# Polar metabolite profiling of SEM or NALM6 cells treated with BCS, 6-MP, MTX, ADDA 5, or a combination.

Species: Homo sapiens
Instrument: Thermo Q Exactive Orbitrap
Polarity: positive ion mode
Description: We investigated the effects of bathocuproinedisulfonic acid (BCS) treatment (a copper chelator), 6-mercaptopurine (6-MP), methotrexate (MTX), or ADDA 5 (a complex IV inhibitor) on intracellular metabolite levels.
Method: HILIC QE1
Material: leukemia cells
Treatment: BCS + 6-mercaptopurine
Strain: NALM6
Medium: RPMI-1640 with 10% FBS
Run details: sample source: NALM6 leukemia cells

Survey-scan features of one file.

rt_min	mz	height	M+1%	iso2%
5.17	525.280	1.0e5	-	-
5.17	348.064	9.6e4	-	-
5.17	147.080	9.4e4	-	-
5.17	327.081	8.3e4	-	-
5.19	119.081	4.9e5	-	-
5.19	113.023	2.5e5	-	-
5.22	160.060	3.2e5	-	-
5.22	146.081	1.6e5	-	-
5.22	137.034	1.4e5	-	-
5.22	138.075	1.3e5	-	-
5.22	221.085	1.2e5	-	-
5.22	161.082	1.2e5	-	-
5.22	202.082	9.6e4	-	-
5.22	135.101	7.5e4	-	-
5.25	124.093	3.7e5	-	-
5.25	329.134	1.7e5	-	-
5.25	214.082	1.4e5	-	-
5.25	336.064	1.2e5	-	-
5.27	124.082	9.4e5	-	-
5.27	138.076	1.5e5	-	-
5.27	172.133	1.0e5	-	-
5.27	150.026	1.0e5	-	-
5.27	151.096	8.2e4	-	-
5.30	143.081	7.4e5	-	-
5.30	129.102	1.5e5	-	-
5.30	226.071	1.0e5	-	-
5.30	293.097	9.5e4	-	-
5.30	227.183	9.0e4	-	-
5.33	225.087	8.0e5	17	-
5.33	231.108	2.6e5	-	-
5.33	292.113	1.6e5	-	-
5.33	367.077	1.2e5	-	-
5.33	167.154	1.0e5	-	-
5.33	160.097	1.0e5	-	-
5.33	147.091	1.0e5	-	-
5.33	370.124	9.3e4	-	-
5.33	407.129	8.3e4	-	-
5.35	461.358	3.0e5	-	-
5.35	184.006	2.5e5	-	-
5.35	722.509	2.3e5	-	-
5.35	412.389	1.7e5	-	-
5.35	255.097	1.1e5	-	-
5.35	357.092	8.2e4	-	-
5.35	507.260	7.8e4	-	-
5.38	124.095	2.7e5	-	-
5.38	409.085	1.1e5	-	-
5.38	158.081	1.1e5	-	-
5.41	189.087	4.7e5	-	-
5.41	103.058	4.1e5	-	-
5.41	158.117	2.4e5	-	-
5.41	205.118	1.6e5	-	-
5.41	238.199	1.3e5	-	-
5.41	148.096	9.7e4	-	-
5.41	188.091	9.6e4	-	-
5.43	206.102	7.3e4	-	-
5.46	521.196	1.2e5	-	-
5.46	237.163	9.8e4	-	-
5.49	237.196	6.5e5	-	-
5.49	160.133	5.8e5	-	-
5.49	124.099	4.9e5	-	-
5.49	72.044	2.9e5	-	-
5.49	438.124	1.8e5	-	-
5.49	205.191	1.8e5	-	-
5.49	410.101	1.4e5	-	-
5.49	349.123	1.3e5	-	-
5.49	135.080	1.1e5	-	-
5.49	344.097	1.0e5	-	-
5.49	234.077	9.9e4	-	-
5.49	393.290	9.7e4	-	-
5.49	194.117	9.7e4	-	-
5.49	305.097	9.0e4	-	-
5.49	136.112	8.7e4	-	-
5.49	290.268	7.8e4	-	-
5.51	124.082	7.2e5	-	-
5.51	339.129	4.5e5	-	-
5.51	276.107	2.7e5	-	-
5.51	138.076	1.3e5	-	-
5.51	445.382	1.1e5	-	-
5.51	322.113	8.8e4	-	-
5.54	288.090	1.1e5	-	-
5.54	170.092	1.0e5	-	-
5.54	386.072	8.1e4	-	-
5.54	135.055	7.9e4	-	-
5.57	124.082	9.5e5	-	-
5.57	139.074	1.7e5	-	-
5.57	287.150	1.3e5	-	-
5.59	124.093	6.1e5	-	-
5.59	152.056	5.9e5	-	-
5.59	295.053	4.9e5	-	-
5.59	246.108	2.0e5	-	-
5.59	134.117	1.3e5	-	-
5.59	191.066	1.3e5	-	-
5.59	350.059	1.2e5	-	-
5.59	367.059	9.6e4	-	-
5.59	138.091	7.2e4	-	-
5.62	218.066	2.1e5	-	-
5.62	503.230	1.5e5	-	-
5.62	275.074	1.4e5	-	-
5.62	169.097	9.9e4	-	-
5.62	288.070	9.5e4	-	-
5.62	180.050	8.7e4	-	-
5.62	150.127	7.8e4	-	-
5.65	150.076	1.5e5	-	-
5.65	185.165	1.1e5	-	-
5.65	282.132	1.0e5	-	-
5.65	260.185	7.3e4	-	-
5.67	77.091	8.3e5	-	-
5.67	72.081	6.0e5	-	-
5.67	192.050	4.9e5	-	-
5.67	146.044	3.2e5	-	-
5.67	132.065	1.3e5	-	-
5.67	210.060	1.3e5	-	-
5.67	140.070	9.7e4	-	-
5.70	525.280	1.1e5	-	-
5.70	279.090	1.0e5	-	-
5.70	123.097	9.7e4	-	-
5.73	200.055	2.8e5	-	-
5.73	158.092	1.4e5	-	-
5.73	316.042	1.3e5	-	-
5.73	257.113	8.5e4	-	-
5.73	152.082	8.5e4	-	-
5.73	758.567	7.6e4	-	-
5.76	370.168	2.2e5	-	-
5.76	410.373	1.6e5	-	-
5.76	211.180	1.0e5	-	-
5.76	452.246	8.6e4	-	-
5.76	328.077	8.3e4	-	-
5.76	244.088	7.9e4	-	-
5.76	129.066	7.6e4	-	-
5.78	182.045	4.6e5	-	-
5.78	240.109	4.3e5	-	-
5.78	299.085	3.9e5	-	-
5.78	519.260	1.9e5	-	-
5.78	408.971	1.7e5	-	-
5.78	399.164	1.2e5	-	-
5.78	146.117	1.0e5	-	-
5.78	194.044	8.4e4	-	-
5.78	154.990	8.2e4	-	-
5.78	286.248	6.8e4	-	-
5.81	166.072	5.8e5	-	-
5.81	397.145	5.6e5	20	-
5.81	336.140	3.7e5	-	-
5.81	242.124	3.2e5	-	-
5.81	396.161	1.1e5	-	-
5.81	116.077	1.0e5	-	-
5.81	200.996	1.0e5	-	-
5.81	102.091	1.0e5	-	-
5.81	116.037	1.0e5	-	-
5.81	174.127	9.8e4	-	-
5.84	804.942	1.8e5	-	-
5.84	392.166	1.4e5	-	-
5.84	436.222	1.1e5	-	-
5.84	173.165	9.5e4	-	-
5.84	208.108	9.0e4	-	-
5.84	276.119	8.3e4	-	-
5.84	305.141	7.6e4	-	-
5.86	72.068	7.0e5	-	-
5.86	197.001	6.7e5	-	-
5.86	124.125	2.6e5	-	-
5.86	202.108	2.5e5	-	-
5.86	124.051	2.5e5	-	-
5.86	320.078	1.3e5	-	-
5.86	290.240	1.0e5	-	-
5.86	152.016	1.0e5	-	-
5.86	206.077	7.9e4	-	-
5.89	181.028	4.5e5	-	-
5.89	165.051	4.4e5	-	-
5.89	199.001	2.6e5	-	-
5.89	146.165	1.2e5	-	-
5.89	213.159	9.1e4	-	-
5.89	136.112	6.7e4	-	-
5.92	248.150	1.4e5	-	-
5.92	183.061	1.2e5	-	-
5.92	176.139	1.1e5	-	-
5.92	180.086	8.7e4	-	-
5.94	401.029	3.9e5	-	-
5.97	452.075	8.9e5	-	-
5.97	286.103	8.7e5	-	-
5.97	298.053	8.4e5	-	-
5.97	419.129	8.3e5	-	-
5.97	343.113	7.6e5	-	-
5.97	328.077	7.1e5	-	-
5.97	316.113	5.9e5	-	-
5.97	282.083	5.7e5	-	-
5.97	317.097	5.6e5	-	-
5.97	357.092	5.6e5	-	-
5.97	228.050	5.4e5	-	-
5.97	424.080	5.4e5	-	-
5.97	120.060	5.4e5	-	-
5.97	329.097	5.2e5	-	-
5.97	325.064	5.0e5	-	-
5.97	476.036	4.9e5	-	-
5.97	186.039	4.9e5	-	-
5.97	313.066	4.9e5	-	-
5.97	403.098	4.6e5	-	-
5.97	172.024	4.6e5	-	-
5.97	380.090	4.6e5	-	-
5.97	433.108	4.4e5	-	-
5.97	242.113	4.4e5	-	-
5.97	524.042	4.1e5	-	-
